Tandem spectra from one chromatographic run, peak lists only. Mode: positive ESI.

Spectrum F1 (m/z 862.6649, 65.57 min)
mz,intensity
474.3690,22
389.3037,100
376.3924,12
311.2932,10
184.0728,7
121.1006,5
95.0849,5

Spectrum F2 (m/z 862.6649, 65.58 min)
mz,intensity
844.7708,14
721.8137,4
474.4054,100
389.3223,21

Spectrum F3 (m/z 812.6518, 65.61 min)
mz,intensity
474.3695,19
423.3819,14
421.3669,6
395.3507,9
376.3928,8
367.3198,8
339.2883,100
207.9977,8
184.0729,36
95.0850,5

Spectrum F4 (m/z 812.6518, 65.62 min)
mz,intensity
794.7214,16
671.6897,12
627.5479,4
500.4066,4
474.3729,100
446.3705,8
418.3113,8
392.3191,5
390.2902,11
339.3233,13

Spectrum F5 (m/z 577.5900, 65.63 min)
mz,intensity
559.5792,55
149.1322,50
137.1323,53
125.1321,37
123.1165,100
121.1008,39
111.1164,53
109.1008,89
97.1007,58
95.0850,69

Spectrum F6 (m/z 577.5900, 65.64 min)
mz,intensity
560.6461,10
559.6373,100
558.5848,9
541.5762,20
536.5974,5
535.5661,6
519.7191,7

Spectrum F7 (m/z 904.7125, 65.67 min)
mz,intensity
887.9014,15
886.8625,32
869.7633,17
853.6272,18
845.6934,15
844.8002,14
841.8695,8
763.7067,11
631.6012,5
184.0443,100

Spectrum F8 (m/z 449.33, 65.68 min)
mz,intensity
431.4146,87
365.3088,24
309.2625,33
308.2414,20
291.2296,70
290.1495,70
289.1611,38
143.1653,21
142.1048,58
141.0616,100

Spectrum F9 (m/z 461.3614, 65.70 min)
mz,intensity
443.3826,19
321.1644,32
307.1562,40
303.1131,75
289.0861,100
155.0876,58
149.0684,10
141.1102,75
99.0995,42
85.1170,41

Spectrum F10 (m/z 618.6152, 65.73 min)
mz,intensity
600.6001,100
588.6021,15
354.3755,4
282.2613,6
264.2823,64
250.2592,11

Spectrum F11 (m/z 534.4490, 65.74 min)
mz,intensity
517.4854,31
516.5157,100
478.5164,7
476.5170,17
408.2906,10
296.3233,12
284.3000,17
282.3334,8
268.3280,10

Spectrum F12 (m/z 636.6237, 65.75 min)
mz,intensity
619.5692,25
618.6408,100
600.6585,6
590.6367,5
352.3961,6
337.4040,7
281.2222,10

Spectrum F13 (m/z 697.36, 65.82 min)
mz,intensity
680.3834,43
679.6841,33
678.7556,18
641.5604,100
640.6218,10
585.5417,9
356.3939,35
340.0501,10
323.2950,40
305.3396,8

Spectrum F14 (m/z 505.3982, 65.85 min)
mz,intensity
488.6841,20
487.5113,100
323.3626,6
267.2992,6
235.2790,11
193.2278,11
165.2152,10
151.1533,14
137.1688,7
111.1379,7

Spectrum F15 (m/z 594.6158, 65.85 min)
mz,intensity
594.6150,100
576.6057,49
340.3557,4
326.3408,9
312.3251,7
298.3097,12
295.2989,8
284.2941,8
270.2782,11
267.2674,8

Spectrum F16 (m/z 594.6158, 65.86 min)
mz,intensity
577.5983,87
576.6603,100
559.6287,13
354.4189,5
326.3415,16
310.2911,10
298.3559,16
284.3286,5
270.2444,14
267.2941,8

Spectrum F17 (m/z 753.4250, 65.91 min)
mz,intensity
736.4174,32
735.7914,12
379.3379,100
361.3721,33
340.0211,19

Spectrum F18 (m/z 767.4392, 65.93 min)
mz,intensity
750.5380,22
749.9009,34
748.7490,7
711.6353,10
647.7535,4
393.3689,100
375.4308,36
365.3798,13
340.0351,16

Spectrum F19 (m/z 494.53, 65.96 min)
mz,intensity
477.4538,23
476.5243,92
449.4774,28
439.2358,100
434.4999,8
383.0654,9
370.4417,23
326.3851,19
309.3790,8
225.2821,9

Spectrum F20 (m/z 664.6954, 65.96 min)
mz,intensity
552.3308,32
551.3296,7
496.2676,100
495.2639,36
440.2049,39
439.2020,23
384.1428,7
352.3925,30
337.3091,33
309.2776,29

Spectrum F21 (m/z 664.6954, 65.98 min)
mz,intensity
647.6395,16
646.7027,38
629.7230,11
608.4597,100
607.4001,15
552.3904,12
337.3316,8
309.3210,6

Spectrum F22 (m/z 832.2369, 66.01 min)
mz,intensity
415.0353,11
355.0689,49
341.0165,12
299.0608,15
285.0088,10
281.0502,24
221.0836,23
185.0763,12
184.0728,100
149.0444,15

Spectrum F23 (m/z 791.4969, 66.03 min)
mz,intensity
775.5021,29
774.7019,19
607.6384,33
606.5771,6
436.4457,100
435.4182,45
418.4069,51
417.4249,21
321.9606,23
184.0348,6

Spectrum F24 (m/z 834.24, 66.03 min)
mz,intensity
357.0666,71
356.0694,51
355.0692,100
341.0167,27
299.0609,39
281.0503,60
225.0428,23
221.0838,65
184.0729,52
149.0444,49

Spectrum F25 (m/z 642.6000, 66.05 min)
mz,intensity
625.5087,37
624.5980,84
607.5990,90
586.4891,25
511.5836,51
427.4453,19
372.3743,11
371.3287,10
370.3826,10
341.3013,100

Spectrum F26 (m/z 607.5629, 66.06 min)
mz,intensity
590.7263,7
589.6641,8
551.3537,8
325.3660,5
323.3444,6
268.2549,7
267.2982,100
249.2980,23
151.1796,9
137.1774,12

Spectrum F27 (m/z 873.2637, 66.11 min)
mz,intensity
855.8455,42
854.8832,72
815.8837,10
814.8430,13
813.7444,22
813.0510,21
688.6390,100
687.5877,52
599.4908,22
184.0739,25

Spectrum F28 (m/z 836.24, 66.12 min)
mz,intensity
358.0674,31
357.0666,100
356.0689,49
355.0691,53
283.0475,39
281.0503,39
223.0798,30
221.0837,56
184.0728,78
149.0444,48

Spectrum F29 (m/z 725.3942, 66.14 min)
mz,intensity
708.4922,60
707.7959,62
706.6962,18
697.8351,7
669.6437,40
365.3958,13
364.2747,20
351.3687,100
340.0299,21
333.4004,31

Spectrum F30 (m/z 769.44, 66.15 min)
mz,intensity
752.5747,69
751.7946,100
750.8267,39
712.7480,25
711.7358,26
628.6115,53
467.4536,23
395.4583,65
394.4842,36
393.4147,58

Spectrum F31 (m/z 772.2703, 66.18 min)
mz,intensity
299.0609,24
295.1022,25
281.0503,39
239.0943,30
225.0424,50
221.0838,100
207.0319,21
184.0729,12
149.0445,38
147.0652,15

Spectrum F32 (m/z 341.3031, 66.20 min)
mz,intensity
285.2680,100
267.2837,55
249.2576,21
137.1245,17
123.1407,23
111.0879,18
109.0835,29
97.0864,39
83.1171,17
81.0870,29

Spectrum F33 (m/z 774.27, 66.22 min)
mz,intensity
299.0612,21
281.0504,35
239.0944,28
225.0425,56
223.0804,26
222.0844,24
221.0839,100
207.0319,23
184.0730,60
149.0445,50

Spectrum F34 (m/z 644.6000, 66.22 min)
mz,intensity
280.2625,17
276.2674,6
264.2665,7
262.2521,100
250.2522,12
109.1006,4

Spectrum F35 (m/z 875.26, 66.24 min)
mz,intensity
737.9021,4
418.0947,4
213.7836,4
185.0781,7
184.0730,100
90.1084,4

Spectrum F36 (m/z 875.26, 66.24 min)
mz,intensity
858.8542,16
857.8916,68
857.0443,75
829.9311,17
816.8055,18
815.7488,41
690.7321,100
689.7368,34
601.6185,37
184.1879,14

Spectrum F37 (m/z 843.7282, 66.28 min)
mz,intensity
825.7703,39
658.6779,7
184.0579,100

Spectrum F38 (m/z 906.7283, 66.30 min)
mz,intensity
889.7780,6
888.8850,14
888.0281,6
871.8234,5
848.9205,5
847.7421,4
765.7454,17
592.5883,5
184.0378,100

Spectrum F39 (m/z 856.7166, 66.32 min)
mz,intensity
715.7308,100
184.0545,44

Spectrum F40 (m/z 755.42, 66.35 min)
mz,intensity
742.7429,56
656.6064,63
611.9536,52
586.8268,50
301.7167,53
199.9994,52
123.1163,67
120.0631,54
109.1005,86
97.1005,100

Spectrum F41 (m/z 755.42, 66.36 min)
mz,intensity
738.5745,56
737.7869,100
736.8741,28
710.5814,16
699.6218,28
697.6472,15
381.4312,37
380.4619,19
379.4008,46
364.2993,13

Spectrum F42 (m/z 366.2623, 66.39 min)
mz,intensity
349.2764,75
348.3242,100
339.3340,24
331.3277,27
323.1929,14
320.3435,15
311.3696,23
308.2099,20
293.3416,48
125.1326,15

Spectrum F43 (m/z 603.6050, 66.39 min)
mz,intensity
585.5966,31
165.1634,30
151.1478,46
137.1322,78
123.1166,87
121.1009,32
111.1165,45
109.1008,100
97.1007,57
95.0850,72

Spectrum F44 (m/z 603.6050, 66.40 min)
mz,intensity
585.6406,100
567.6497,12
519.5478,14
491.5393,10
477.5147,11
463.5049,12
449.4692,10
435.4488,11
421.4454,11
393.4176,10

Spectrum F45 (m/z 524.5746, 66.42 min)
mz,intensity
507.6028,100
506.5402,39
370.4379,45
314.3403,4
300.3275,10

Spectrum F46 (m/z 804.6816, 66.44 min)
mz,intensity
787.7958,5
786.8353,6
663.6618,33
619.6211,6
184.0939,100

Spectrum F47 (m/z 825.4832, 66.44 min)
mz,intensity
769.4908,8
713.4292,55
657.3693,14
587.2895,8
185.0761,10
184.0728,100
124.9993,7

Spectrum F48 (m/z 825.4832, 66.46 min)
mz,intensity
808.3950,100
807.0038,5
769.5474,30
699.4750,4
451.4662,63
184.0314,5

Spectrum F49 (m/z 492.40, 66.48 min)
mz,intensity
475.5275,12
474.5471,13
464.6603,5
462.5625,30
448.5112,8
447.3293,100
354.4121,4
266.3121,6
224.2748,20

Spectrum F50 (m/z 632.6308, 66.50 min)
mz,intensity
614.6546,100
602.6586,14
368.4340,5
282.3016,7
264.2851,70

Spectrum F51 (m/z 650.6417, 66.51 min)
mz,intensity
633.6859,22
632.6823,100

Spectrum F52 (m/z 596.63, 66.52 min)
mz,intensity
579.5872,100
578.6989,57
561.5931,37
324.3600,25
297.3559,16
296.2924,39
268.2798,31
267.2523,17
201.0771,50
173.0834,16

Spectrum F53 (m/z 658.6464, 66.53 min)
mz,intensity
640.6799,100
628.6722,15
292.3181,4
282.2874,5
264.2820,58

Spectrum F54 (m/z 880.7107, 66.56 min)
mz,intensity
863.7916,9
862.8952,14
821.8023,8
820.8126,9
739.7930,27
598.5276,6
597.5880,5
589.5864,6
510.6584,21
184.0395,100

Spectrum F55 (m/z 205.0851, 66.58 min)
mz,intensity
167.8166,48
167.0275,45
163.1438,46
135.0798,100
121.8964,42

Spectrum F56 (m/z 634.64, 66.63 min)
mz,intensity
616.6880,100
615.8996,20
604.6473,15
283.3029,4
266.2358,14
265.2840,42
264.3258,31

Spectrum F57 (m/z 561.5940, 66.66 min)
mz,intensity
544.5457,17
543.6003,100
542.7007,7
525.5898,11
519.6257,13
503.5499,43
477.4298,14
435.4653,11
351.2328,7
165.2032,9

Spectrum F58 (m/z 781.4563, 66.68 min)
mz,intensity
764.3550,27
763.3904,8
407.3361,100
389.3679,39
339.9356,16

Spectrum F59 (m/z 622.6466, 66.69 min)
mz,intensity
622.6479,100
604.6392,4
593.6417,2
356.3876,2
352.3932,1
323.3301,28
310.3097,3
300.3253,2
295.2987,1
267.2675,20

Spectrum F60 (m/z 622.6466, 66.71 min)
mz,intensity
605.6647,16
604.7105,51
587.6832,9
328.3806,5
324.3609,5
323.3462,100
310.3335,13
300.3373,10
295.3201,5
267.2964,52

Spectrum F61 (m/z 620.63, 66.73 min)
mz,intensity
603.6110,43
602.5998,100
593.6701,18
592.6392,42
585.5142,5
584.6249,11
562.5901,6
470.4545,8
323.3080,11
265.2326,6

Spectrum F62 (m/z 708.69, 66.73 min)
mz,intensity
663.4458,54
652.4880,19
607.3885,100
551.3290,69
495.2716,15
409.3298,20
185.0757,28
184.0729,91
123.1172,29
97.1004,21

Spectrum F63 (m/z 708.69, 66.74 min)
mz,intensity
691.7727,100
690.6540,82
673.7873,22
663.4443,95
653.6570,42
652.8291,16
650.6922,28
645.6714,25
603.6874,13
411.4742,10

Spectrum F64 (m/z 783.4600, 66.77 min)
mz,intensity
766.4123,71
765.5517,26
409.4274,88
408.4536,63
407.4476,100
391.4015,43
390.4124,28
389.3895,47
342.0031,17
339.9577,18

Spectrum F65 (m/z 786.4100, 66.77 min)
mz,intensity
786.4113,23
395.3498,9
313.2727,13
184.0727,100

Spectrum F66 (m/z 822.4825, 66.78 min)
mz,intensity
804.6442,47
779.5906,21
605.5863,63
577.5778,45
549.4404,100
523.5229,23
521.5065,41
495.4106,94
467.5038,32
184.0283,83

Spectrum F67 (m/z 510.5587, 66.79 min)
mz,intensity
510.5594,100
492.5494,16
352.3929,4
300.3253,4
296.3304,31
282.3149,10
268.2993,9
258.2786,4
254.2836,31
198.2213,4

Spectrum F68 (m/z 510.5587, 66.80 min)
mz,intensity
493.6435,60
492.6372,100
356.4013,28
296.3877,26

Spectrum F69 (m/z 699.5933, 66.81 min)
mz,intensity
681.5758,55
429.2996,100
375.2806,15
357.2497,50
269.2522,6

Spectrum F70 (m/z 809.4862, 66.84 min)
mz,intensity
375.1711,9
363.1685,10
319.1094,4
307.1050,4
185.0768,10
184.0727,100
120.1385,4

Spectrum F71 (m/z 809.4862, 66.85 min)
mz,intensity
792.7202,30
791.8566,67
790.9824,54
753.5330,100
668.7999,81
667.8085,63
535.6093,20
475.3335,30
419.1705,31
184.1342,40

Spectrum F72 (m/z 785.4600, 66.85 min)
mz,intensity
768.5171,61
767.8072,61
766.7621,26
409.4283,100
408.4849,53
407.4625,24
391.4586,43
390.4136,42
341.9659,18
184.0969,15

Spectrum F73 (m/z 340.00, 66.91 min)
mz,intensity
340.0039,100
276.0420,29
263.0107,2
230.0200,2
218.9846,4
216.9887,2
196.9827,7
130.9911,22
121.0188,2
104.0160,2

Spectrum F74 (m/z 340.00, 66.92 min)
mz,intensity
323.3428,7
284.0938,6
276.0450,100
263.0897,25
254.2681,5
218.9805,21
197.0015,6
131.0062,4
104.0542,24

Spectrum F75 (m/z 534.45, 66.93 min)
mz,intensity
517.4772,43
516.5034,100
506.5820,17
504.7108,28
478.5051,9
324.3777,10
294.3510,10
268.3194,10
266.3060,44
224.2642,11

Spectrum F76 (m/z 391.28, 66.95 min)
mz,intensity
279.1102,92
261.0729,17
167.0582,22
149.0542,100
113.1005,30

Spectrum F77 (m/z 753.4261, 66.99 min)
mz,intensity
736.4388,39
735.7399,35
734.7502,20
697.6336,24
696.6683,35
393.3121,8
392.3120,10
379.3575,100
361.3947,39
339.9951,19

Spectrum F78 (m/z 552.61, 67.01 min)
mz,intensity
535.5991,70
534.6429,100
533.7989,17
314.3289,57
300.3035,47
296.3590,61
286.3355,26
285.3117,69
284.3167,50
272.3224,15

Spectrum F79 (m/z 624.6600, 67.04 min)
mz,intensity
607.7286,34
606.7515,100
605.7488,37
589.6907,24
324.3928,60
268.3223,45
267.3103,60

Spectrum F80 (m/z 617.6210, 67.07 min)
mz,intensity
155.1063,35
151.1477,58
137.1322,72
137.0957,31
123.1165,93
113.0592,68
111.1164,34
109.1008,100
97.1007,42
95.0849,65

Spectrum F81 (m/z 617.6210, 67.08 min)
mz,intensity
599.6666,100
533.5167,10
407.3636,13
393.4726,12
365.3541,14
351.3667,11
323.2846,13
309.3338,11
281.2102,11
267.2466,10

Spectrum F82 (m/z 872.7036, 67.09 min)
mz,intensity
854.9495,19
853.9135,4
687.6813,65
184.0217,100

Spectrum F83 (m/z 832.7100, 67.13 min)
mz,intensity
814.8489,12
691.6746,18
524.6711,11
186.0010,7
185.0181,25
184.0499,100

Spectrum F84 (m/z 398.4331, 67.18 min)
mz,intensity
398.4344,100
338.3770,7
328.3564,50
312.3615,6
311.3539,7
310.3461,68

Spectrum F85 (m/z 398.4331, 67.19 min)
mz,intensity
354.4611,4
338.4255,13
328.3928,61
312.4222,5
311.3795,73
310.4252,100

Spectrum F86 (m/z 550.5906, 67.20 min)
mz,intensity
533.6339,19
532.6530,60
300.3545,38
284.3521,100

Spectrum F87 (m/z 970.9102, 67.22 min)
mz,intensity
953.9161,14
952.9598,100
952.2492,13
938.9798,17
935.0015,16
912.8871,33
912.0001,14
911.1277,26
575.5743,14
467.4482,19

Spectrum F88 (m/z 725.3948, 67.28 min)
mz,intensity
708.4661,62
707.8185,50
707.0262,22
669.6115,51
524.5903,11
365.3114,15
364.3474,21
351.3453,100
339.9975,23
333.3535,21

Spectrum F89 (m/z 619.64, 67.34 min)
mz,intensity
602.6373,8
601.6440,100
600.7845,6
583.6420,17
561.6399,5

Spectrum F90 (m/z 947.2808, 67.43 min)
mz,intensity
930.0176,80
929.0954,100
911.9626,43
894.8823,29
893.8253,49
875.8166,29
649.6040,33
614.7057,35
613.5970,43
599.5446,47

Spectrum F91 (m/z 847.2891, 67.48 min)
mz,intensity
281.0504,9
239.0941,10
225.0425,18
223.0803,7
222.0841,8
221.0839,35
207.0319,7
185.0765,12
184.0729,100
149.0444,16

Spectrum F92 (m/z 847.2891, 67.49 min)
mz,intensity
831.1498,77
371.1687,57
370.1431,49
369.0935,78
297.1413,36
296.0718,34
295.0612,89
222.1151,30
221.0662,100
184.1366,42

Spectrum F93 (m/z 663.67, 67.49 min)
mz,intensity
645.6761,4
607.3903,60
551.3275,100
495.2644,60
123.1163,4

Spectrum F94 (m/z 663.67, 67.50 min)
mz,intensity
646.7437,7
645.7143,22
607.4177,100
551.3566,12

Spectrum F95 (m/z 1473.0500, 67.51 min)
mz,intensity
1437.2251,27
900.8328,39
898.6000,100
897.6959,48
880.5896,36
876.6681,31
872.4934,60
871.6169,54
854.6593,55
847.5480,27

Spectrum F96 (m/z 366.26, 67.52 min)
mz,intensity
328.7411,54
318.7509,43
222.7891,55
197.0589,100
148.9886,50
90.1173,51

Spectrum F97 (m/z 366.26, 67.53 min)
mz,intensity
349.3498,100
348.3071,83
324.3275,29
311.2513,19
309.0484,58
308.1006,24
306.3542,20
255.1334,17
254.2613,21
128.1270,16

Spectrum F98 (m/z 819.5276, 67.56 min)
mz,intensity
802.6885,10
802.0541,15
800.8568,6
634.6781,5
463.4553,100
445.4639,49
321.9671,16

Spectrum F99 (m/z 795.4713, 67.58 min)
mz,intensity
778.4786,23
777.7687,19
776.7916,7
739.7208,5
654.5780,5
421.4204,100
403.4199,45
393.3795,7
340.0018,16
184.0900,6

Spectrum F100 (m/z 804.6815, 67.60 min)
mz,intensity
787.7688,11
786.8380,12
785.8361,7
769.8650,13
744.8022,5
619.5923,10
184.0427,100

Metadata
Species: Homo sapiens
Instrument: LTQ Orbitrap Velos
Study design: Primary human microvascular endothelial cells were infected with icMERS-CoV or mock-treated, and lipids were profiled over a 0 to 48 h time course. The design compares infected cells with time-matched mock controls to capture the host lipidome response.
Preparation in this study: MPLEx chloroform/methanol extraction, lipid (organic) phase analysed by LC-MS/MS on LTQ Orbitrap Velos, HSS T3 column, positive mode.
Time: 24 h
Method: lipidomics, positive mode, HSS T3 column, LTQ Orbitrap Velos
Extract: MPLEx chloroform phase (lipids)
Treatment: icMERS-CoV infection
Material: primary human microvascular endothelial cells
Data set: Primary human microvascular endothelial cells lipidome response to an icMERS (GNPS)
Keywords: omics, lipidomics, MERS-CoV
